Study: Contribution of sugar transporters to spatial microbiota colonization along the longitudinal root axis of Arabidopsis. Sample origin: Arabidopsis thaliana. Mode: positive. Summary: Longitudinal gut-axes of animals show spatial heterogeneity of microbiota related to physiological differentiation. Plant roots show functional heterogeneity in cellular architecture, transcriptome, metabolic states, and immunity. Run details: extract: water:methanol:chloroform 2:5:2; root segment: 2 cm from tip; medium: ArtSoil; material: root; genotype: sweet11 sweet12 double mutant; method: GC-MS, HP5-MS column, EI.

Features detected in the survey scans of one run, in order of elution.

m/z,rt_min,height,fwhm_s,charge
327.1,16.16,1.6e3,2,1
319.1,16.16,1.6e3,2,-
293.1,16.24,7.4e3,2,1
441.2,16.24,5.4e3,2,1
143.0,16.24,4.6e3,2,1
456.2,16.24,4.4e3,2,1
190.1,16.24,3.6e3,2,-
177.0,16.24,3.3e3,2,-
161.0,16.24,3.1e3,2,1
203.0,16.24,2.8e3,2,-
215.1,16.24,2.5e3,2,-
382.1,16.24,2.1e3,1,1
317.1,16.24,2.0e3,2,-
406.1,16.24,1.5e3,2,-
155.0,16.24,1.4e3,2,-
162.9,16.24,1.4e3,2,-
393.2,16.24,9.6e3,2,1
507.2,16.24,7.1e3,2,1
243.1,16.24,4.5e3,2,1
343.1,16.24,3.8e3,2,1
230.1,16.24,3.2e3,2,-
157.0,16.24,2.6e3,2,-
231.0,16.24,2.6e3,2,-
72.0,16.24,2.5e3,3,-
175.0,16.24,1.8e3,2,-
417.1,16.24,1.5e3,2,-
345.1,16.24,1.4e3,2,-
81.0,16.24,1.4e3,3,-
277.1,16.24,1.3e3,2,-
292.1,16.25,4.4e3,2,-
189.0,16.25,4.4e3,2,-
419.1,16.25,3.1e3,2,-
245.1,16.25,1.7e3,3,-
331.1,16.25,1.7e3,2,-
119.0,16.25,1.5e3,3,-
420.1,16.25,1.4e3,2,-
281.0,16.26,5.2e3,3,1
356.0,16.26,2.9e3,2,-
357.0,16.26,1.8e3,2,-
355.1,16.26,6.4e3,2,-
